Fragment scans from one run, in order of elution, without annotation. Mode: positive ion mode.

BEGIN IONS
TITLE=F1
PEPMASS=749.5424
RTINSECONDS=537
749.5349 100
733.5975 19
745.5084 19
746.5016 13
734.5991 12
226.9494 10
746.4481 9
109.0991 8
122.0937 7
199.1895 7
686.4473 7
589.4853 7
254.2441 7
309.1203 7
479.0363 6
259.0547 6
639.3970 6
599.8717 6
735.6025 6
133.0846 6
401.2115 6
199.0884 6
451.4294 6
577.3326 6
731.3414 6
747.5122 6
201.0731 5
239.1802 5
747.4523 5
179.0995 5
276.9067 5
326.2185 5
709.4877 5
270.0673 5
229.9898 5
259.1092 5
END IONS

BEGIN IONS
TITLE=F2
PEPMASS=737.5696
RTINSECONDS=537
737.5632 100
733.5083 35
734.5089 25
433.3327 21
495.3360 20
377.2713 19
733.5865 19
451.4275 17
349.2433 15
226.9507 15
523.3736 15
333.2498 13
735.4967 12
273.1472 12
199.0910 12
283.2686 11
566.4184 10
194.0961 10
257.1187 10
417.3431 10
496.3398 9
734.4460 9
209.0098 9
393.2740 8
461.3684 8
534.8970 8
334.2513 8
439.3109 8
151.8732 8
284.1503 8
509.3483 8
350.2518 8
390.3085 7
434.3505 7
248.2086 7
171.0598 7
END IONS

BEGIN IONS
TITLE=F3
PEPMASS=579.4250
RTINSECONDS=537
579.4207 100
227.2014 34
171.1358 22
576.4022 20
228.2039 17
577.4119 14
251.1541 12
225.0708 12
181.0838 11
365.2410 11
283.2653 9
411.2681 9
561.4070 9
307.9457 9
577.8875 9
293.2040 8
192.1580 8
577.3106 8
48.9630 7
463.2085 7
508.3257 7
191.1735 7
267.0015 7
339.1984 7
436.3140 7
168.0720 7
194.1599 7
487.3091 7
271.1510 7
353.2486 7
490.9847 7
543.3491 7
END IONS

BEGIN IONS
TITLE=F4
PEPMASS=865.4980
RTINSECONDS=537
865.4870 100
863.5608 48
739.5090 19
740.5171 14
861.6123 12
423.2079 12
332.0990 11
711.4984 11
863.2088 11
322.2175 11
660.8523 11
821.4944 11
129.9848 10
288.9218 10
252.2227 10
489.3279 10
280.8986 10
354.1277 10
590.0991 9
763.5610 9
107.0837 9
609.4395 9
839.0314 9
550.1763 9
619.4148 9
412.8720 9
548.4597 9
678.4507 9
708.3060 9
799.5953 9
835.2480 9
382.8685 8
645.1775 8
224.9887 8
309.1868 8
445.3041 8
END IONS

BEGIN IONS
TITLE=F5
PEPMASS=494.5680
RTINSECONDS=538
494.5656 100
288.9242 12
492.5445 11
223.2457 10
95.0847 10
266.0981 9
374.1755 9
177.1103 9
268.3072 9
270.3290 9
462.7032 9
462.2580 9
226.9525 8
444.3009 8
428.2961 8
453.4935 7
491.3728 7
284.2107 7
286.2005 7
446.8005 7
453.7860 7
456.3717 7
459.3869 7
481.2474 7
224.2044 7
243.1394 7
455.2584 7
158.9666 7
454.3458 7
457.2948 7
END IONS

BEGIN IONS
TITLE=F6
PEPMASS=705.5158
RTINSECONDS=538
705.5110 100
226.2169 23
689.5623 17
451.4272 13
261.1305 10
690.5688 9
691.5745 5
489.3811 5
227.2124 5
282.1913 4
702.4921 4
703.4844 4
701.4718 4
254.2373 4
507.3999 4
181.1997 3
430.9102 3
334.9710 3
593.3194 3
198.1882 3
508.4130 3
536.4408 3
226.9551 3
241.2379 3
437.3314 3
540.4495 3
359.3194 3
503.3711 3
702.9671 3
146.1040 3
197.9753 3
498.8991 2
509.3904 2
702.9302 2
127.1461 2
422.1241 2
END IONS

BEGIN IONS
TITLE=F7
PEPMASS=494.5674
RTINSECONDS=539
494.5621 100
226.9513 12
491.2849 11
145.1193 10
242.2963 9
270.3260 9
459.8355 9
142.0832 8
492.8083 8
400.3513 8
425.2828 7
444.2972 7
419.3522 7
452.2657 7
361.2347 7
241.1792 6
425.0201 6
434.4144 6
461.3519 6
149.0561 6
138.1372 6
249.1066 6
463.2796 6
449.3373 6
454.3464 6
345.8807 6
391.2050 6
412.1288 6
448.3337 6
475.2633 6
282.3084 5
397.4654 5
END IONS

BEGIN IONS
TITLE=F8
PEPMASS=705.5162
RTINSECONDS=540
705.5093 100
689.5641 19
226.2125 14
451.4203 11
703.4866 7
701.4796 7
702.4767 6
691.5690 6
227.2202 6
701.5667 6
507.3908 5
684.5107 5
690.5682 5
381.3047 5
282.1924 4
703.3973 4
193.1629 4
702.5682 4
159.0797 4
583.4847 4
255.2568 4
292.2322 3
506.3176 3
248.1743 3
478.2832 3
142.9384 3
117.0880 3
254.2430 3
490.1958 3
587.6266 3
685.0196 3
354.8174 3
430.9135 3
639.3873 3
198.1856 3
184.1289 3
END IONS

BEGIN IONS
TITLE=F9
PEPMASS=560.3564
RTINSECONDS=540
560.3522 100
558.3870 24
557.4044 11
557.8683 11
227.2028 9
171.1343 7
554.4049 7
542.8763 6
228.2081 6
377.1985 6
390.4611 6
421.7804 6
288.9175 5
460.2492 5
558.2872 5
549.3320 5
525.8995 5
356.9124 5
545.4484 5
510.3529 5
557.3048 5
557.3471 5
532.7819 5
245.2202 4
256.0587 4
316.2153 4
159.1073 4
324.0781 4
333.1954 4
423.3269 4
434.4307 4
END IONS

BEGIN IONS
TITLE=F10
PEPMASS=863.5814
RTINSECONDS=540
860.5457 100
764.5694 68
861.5817 66
323.2581 65
799.3528 59
626.1950 57
197.1303 56
234.1924 56
309.2045 56
859.5583 56
126.0576 53
395.0602 53
410.3606 53
561.2350 53
763.3326 53
358.2937 52
525.1923 52
374.0948 51
566.9073 51
812.0299 50
386.2935 49
463.3029 49
433.6801 48
482.1300 48
212.0914 47
743.4860 47
446.3381 45
614.7035 45
688.3889 45
859.4921 45
549.2293 44
635.2822 44
768.4992 44
227.1824 43
323.2939 43
362.9258 43
END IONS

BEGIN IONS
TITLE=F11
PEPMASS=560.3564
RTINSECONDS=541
560.3518 100
557.8726 13
171.1361 10
558.3848 9
227.1985 7
557.3950 6
172.1413 3
288.9190 3
513.7466 3
257.1901 3
192.1845 3
492.1357 3
109.1042 3
356.9455 2
558.2897 2
478.4521 2
486.3028 2
519.3134 2
549.3589 2
199.1645 2
555.2242 2
295.2846 2
530.3122 2
544.3649 2
177.1101 2
229.1481 2
443.2604 2
452.4296 2
123.0918 2
END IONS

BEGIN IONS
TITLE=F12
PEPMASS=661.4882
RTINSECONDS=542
661.4836 100
659.3742 17
217.1090 10
645.5404 9
539.4243 8
658.4758 7
657.4610 7
659.4677 6
658.3873 5
658.4412 5
646.5595 5
113.0697 4
227.2139 4
255.2404 4
385.3097 4
626.8813 4
347.3323 4
142.9381 3
158.9589 3
479.8506 3
243.1639 3
345.9983 3
548.4077 3
591.4286 3
313.2804 3
600.3096 3
276.1748 3
342.2397 3
540.4943 3
387.3243 3
411.1989 3
523.8420 3
623.3830 3
219.1310 3
269.2554 3
334.2019 3
END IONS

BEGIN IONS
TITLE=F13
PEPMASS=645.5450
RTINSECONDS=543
226.2151 100
645.5391 50
451.4239 43
227.2185 17
452.4265 16
445.3612 12
254.2462 11
463.3729 9
446.3576 7
198.1844 5
238.1613 5
453.4285 4
642.4579 4
447.3484 4
255.2456 3
473.3878 3
264.1769 3
601.5098 3
228.2214 2
464.3789 2
420.3223 2
228.9526 1
269.2572 1
417.3332 1
435.3439 1
363.1090 1
643.3252 1
643.3841 1
270.9412 1
281.1955 1
401.3522 1
233.0715 1
225.2126 1
417.3811 1
538.5532 1
643.4417 1
END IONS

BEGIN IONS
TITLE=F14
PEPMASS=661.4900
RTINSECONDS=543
661.4831 100
658.4801 6
659.3746 6
659.4555 6
217.1062 5
452.4332 4
658.4466 4
343.3271 4
659.4197 3
226.2164 3
485.3163 3
121.0644 3
181.1271 3
314.3173 3
388.8539 3
650.0396 3
170.1477 3
645.5369 3
151.1505 3
287.0461 3
196.1310 3
199.1697 3
513.1608 3
658.3487 3
387.1759 3
451.4315 3
227.7886 2
342.2417 2
382.2883 2
389.9300 2
540.4255 2
184.8948 2
145.0999 2
468.3369 2
544.1332 2
584.8648 2
END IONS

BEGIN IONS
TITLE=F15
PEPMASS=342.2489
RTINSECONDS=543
342.2458 100
320.2352 50
321.2344 17
226.2170 14
340.1739 11
233.0707 10
340.6771 10
229.1152 9
321.7338 9
227.2140 9
299.2139 9
327.2025 8
340.3722 8
189.0430 8
201.1182 8
251.0774 8
320.7368 8
329.7383 8
145.0149 7
327.2313 7
143.0025 7
324.3323 7
198.1823 7
251.2373 7
326.1880 7
END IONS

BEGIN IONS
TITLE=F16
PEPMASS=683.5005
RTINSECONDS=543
683.4905 100
601.4600 15
189.0406 15
240.0365 11
227.1972 11
188.0601 11
623.4781 10
131.0671 10
151.1089 10
590.3939 10
225.1499 10
459.2930 10
624.5172 10
457.2926 10
297.3200 9
417.1738 9
414.2601 9
596.2356 9
207.0549 9
226.9471 8
253.2382 8
681.4918 8
250.2572 8
346.6949 8
496.2820 8
354.8995 8
359.1382 8
406.3103 8
501.8709 8
602.4591 8
295.2131 8
446.1947 8
581.2508 8
640.4642 8
177.1579 7
623.2892 7
END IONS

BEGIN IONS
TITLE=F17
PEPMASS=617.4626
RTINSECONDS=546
617.4576 100
310.0618 5
614.4252 5
615.4427 4
179.0094 3
270.0862 3
219.0844 3
415.9557 3
399.3602 3
433.3116 3
615.3536 3
241.1791 3
151.8783 3
221.1928 3
391.3112 2
535.2566 2
498.0445 2
513.9147 2
614.3318 2
111.9869 2
213.1043 2
259.1639 2
533.3152 2
409.2810 2
491.3027 2
535.4230 2
563.7938 2
598.4725 2
514.8356 2
299.2591 2
383.3207 2
394.2143 2
419.2746 2
503.4959 2
584.3507 2
265.1609 2
END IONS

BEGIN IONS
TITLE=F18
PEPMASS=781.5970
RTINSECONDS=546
651.4547 100
781.5898 72
652.4594 17
763.5685 11
777.4934 10
308.2020 10
653.4683 9
609.4990 9
583.4225 8
623.4675 8
744.4309 7
752.4731 7
778.8463 7
215.1225 7
651.5522 7
176.1451 7
226.2086 7
494.5706 7
644.4958 7
361.1930 7
267.1156 7
485.3652 7
777.5718 7
435.2360 6
155.1060 6
235.2048 6
430.3544 6
473.3516 6
568.4061 6
752.0528 6
183.0772 6
321.1897 6
652.8344 6
655.1553 6
261.1156 6
387.1294 6
END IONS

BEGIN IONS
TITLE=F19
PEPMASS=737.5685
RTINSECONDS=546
737.5620 100
607.4274 57
608.4297 20
226.9516 9
609.4323 8
226.2196 7
735.4654 6
734.3809 6
517.4283 5
607.5045 5
718.5163 5
484.3353 5
524.3856 5
720.6703 5
282.2764 5
311.2694 5
102.9134 5
217.1004 5
282.8737 5
318.2609 5
473.3386 5
506.4030 5
721.5629 5
197.9725 5
593.7072 5
158.9668 5
457.3293 5
286.1604 5
378.2524 5
460.2623 5
483.2934 5
540.4055 5
734.5125 5
180.0868 4
623.4938 4
565.7898 4
END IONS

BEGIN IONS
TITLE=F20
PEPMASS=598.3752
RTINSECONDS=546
226.2154 100
451.4212 88
254.2463 48
452.4260 39
595.4400 28
596.4529 27
198.1838 25
595.3812 23
596.3896 23
227.2184 20
598.3690 19
194.1379 17
401.3391 15
288.0824 14
579.4424 13
356.1057 12
402.3293 11
326.6847 10
448.3945 10
451.5548 10
595.3182 9
374.3183 9
151.0748 9
241.1050 9
374.2864 9
357.1125 8
371.2417 8
214.9445 8
595.2600 8
320.2345 8
265.1772 8
199.1902 8
583.5139 7
289.0767 7
331.1896 7
419.3435 7
END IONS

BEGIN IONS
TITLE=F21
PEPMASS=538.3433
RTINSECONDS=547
538.3402 100
536.3521 14
227.1990 10
535.8577 8
536.6176 7
518.3190 5
171.1352 5
535.3858 5
228.2028 5
269.2136 5
536.2680 4
251.1981 4
488.8488 3
142.9385 3
173.1414 3
464.2978 3
155.1073 3
424.7330 3
198.9707 3
295.1875 3
361.2575 3
252.2072 3
389.2550 3
534.8425 3
279.1704 3
507.8061 3
522.4778 3
265.9569 3
301.1918 3
309.6949 3
336.9190 3
END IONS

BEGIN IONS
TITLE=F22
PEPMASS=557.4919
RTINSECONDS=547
226.2157 100
557.4882 42
451.4260 41
357.3104 23
227.2201 20
452.4246 19
375.3211 14
254.2445 8
385.3397 8
176.1251 7
358.2960 6
228.2189 5
453.4298 5
376.3276 5
359.3013 4
214.2099 4
555.4675 3
143.0694 3
357.2673 3
555.4113 3
141.0902 3
225.2459 3
178.1371 3
199.1885 3
403.3364 3
542.4734 3
105.0729 3
506.4525 3
220.9296 3
269.2185 3
177.1397 3
266.1076 3
386.3491 3
247.1503 3
468.2345 3
486.3613 3
END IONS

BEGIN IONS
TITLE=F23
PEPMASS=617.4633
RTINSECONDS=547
617.4592 100
614.3549 8
615.4578 5
614.4355 5
310.0582 5
226.9517 5
615.3578 4
221.1387 3
262.9457 3
303.9080 3
527.5353 3
232.0866 3
288.1436 3
362.3516 3
419.2734 3
575.4174 3
158.9644 3
228.0685 3
341.0635 3
615.8824 3
197.0998 3
291.1889 3
549.3652 3
581.3527 3
273.1411 3
481.2481 3
180.1804 3
490.2007 3
237.1073 3
174.9400 3
321.2469 3
597.4474 3
614.5363 3
561.3979 2
594.7748 2
319.2631 2
END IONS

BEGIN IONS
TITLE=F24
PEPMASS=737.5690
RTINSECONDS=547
737.5654 100
607.4267 91
608.4315 26
264.1790 20
735.4877 14
667.5190 12
489.3858 11
734.4315 11
609.4349 11
719.5557 9
151.0896 8
589.4523 8
473.3309 8
190.0719 8
158.9594 7
315.8405 7
457.3397 7
170.1532 7
330.9254 7
543.2989 7
613.3972 7
159.1100 7
371.3057 7
403.3197 7
485.3435 7
734.6456 7
735.5656 7
226.2159 6
265.1546 6
451.1068 6
719.8641 6
154.0470 6
235.0798 6
265.1967 6
397.2473 6
430.9272 6
END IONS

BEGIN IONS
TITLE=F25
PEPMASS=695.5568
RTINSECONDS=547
695.5515 100
693.5353 66
220.1537 17
676.3451 14
677.3525 12
692.4695 10
600.3312 10
678.3529 8
288.9246 8
254.2445 8
617.3340 7
625.4886 7
616.3312 7
691.4321 7
314.2720 6
504.2485 6
692.4024 6
226.2156 6
502.2733 6
214.1487 6
323.2728 5
515.2333 5
548.3347 5
691.9712 5
186.1221 5
424.9053 5
505.3020 5
516.8383 5
629.3273 5
250.1128 5
341.2473 5
357.1985 5
453.2823 5
499.4092 5
221.1557 5
360.2519 5
END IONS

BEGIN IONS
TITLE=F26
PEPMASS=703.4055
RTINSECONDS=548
703.4048 100
540.4595 55
701.4746 41
226.9481 20
156.1044 20
541.4645 18
430.9139 15
701.3828 12
138.0938 11
160.1359 10
699.4814 10
638.4019 10
126.0845 9
583.4503 9
187.1172 9
234.1439 8
334.0573 8
254.2596 8
127.0384 8
437.2025 8
500.9226 8
228.1887 8
384.3893 7
696.5336 7
295.2445 7
543.3128 7
178.0601 7
493.3211 7
686.4933 7
504.4312 7
366.2453 7
419.1240 7
247.0971 7
530.3458 7
692.4006 7
700.5103 7
END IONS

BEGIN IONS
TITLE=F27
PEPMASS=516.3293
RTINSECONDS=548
516.3254 100
171.1359 7
227.2006 4
513.8455 4
514.4611 3
514.3484 3
226.2134 3
226.9479 3
513.3265 3
505.3333 3
195.1848 2
483.3600 2
140.0715 2
199.1689 2
513.2204 2
200.1741 2
267.1970 2
313.3016 2
496.2918 2
317.1613 2
311.2871 2
313.2732 2
239.2359 2
501.3860 2
319.1244 2
227.1676 2
380.9398 2
227.1227 2
257.1494 2
331.2923 2
END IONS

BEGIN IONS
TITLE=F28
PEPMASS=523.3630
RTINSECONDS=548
523.3571 100
155.1053 12
235.2080 11
219.1375 9
521.3065 9
221.1337 8
225.2160 8
271.3266 8
232.1685 8
283.2556 8
236.1997 7
455.3227 7
223.2048 7
228.2038 7
456.0195 7
520.8441 7
219.2053 7
464.5123 7
226.2214 7
435.2238 7
519.7019 7
170.0156 7
521.8411 7
395.9115 6
488.3429 6
137.1332 6
285.1211 6
486.3832 6
199.1701 6
249.1914 6
269.2085 6
360.2217 6
408.1907 6
437.3689 6
458.9355 6
508.4117 6
END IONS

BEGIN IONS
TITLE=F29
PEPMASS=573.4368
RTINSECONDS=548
573.4308 100
570.3273 6
319.2382 5
160.0755 5
227.2039 5
189.1237 4
149.1315 4
217.1997 4
260.1100 4
274.0068 4
559.3934 4
133.0917 4
358.0605 4
364.9134 4
207.1039 4
151.1116 3
550.2705 3
217.0946 3
269.0677 3
322.1823 3
394.1986 3
481.3223 3
491.3824 3
539.2830 3
542.8444 3
571.2940 3
364.0319 3
527.4164 3
121.0953 3
536.1966 3
145.1001 3
483.3636 3
524.3220 3
530.5383 3
261.0868 3
320.8547 3
END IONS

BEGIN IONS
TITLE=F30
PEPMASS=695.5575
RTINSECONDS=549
695.5527 100
693.5383 26
676.3448 18
220.1547 17
226.9547 9
692.4524 6
590.3732 6
690.8094 6
445.3677 5
681.4722 5
107.9692 5
521.8320 5
677.3400 5
283.2666 5
691.4809 5
562.3441 5
241.1638 5
597.4377 5
322.2859 4
430.3463 4
468.3177 4
589.5248 4
286.0494 4
513.9465 4
297.0804 4
333.1158 4
109.1014 4
151.0040 4
397.1600 4
433.2372 4
617.3262 4
692.9191 4
466.2383 4
564.4038 4
618.3469 4
169.0464 4
END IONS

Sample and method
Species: Cyanobacteria
MS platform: maXis
Preparation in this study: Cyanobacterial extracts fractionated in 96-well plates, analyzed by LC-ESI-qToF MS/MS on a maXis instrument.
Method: LC-ESI-qToF MS/MS, maXis
Study: Cyanobacteria
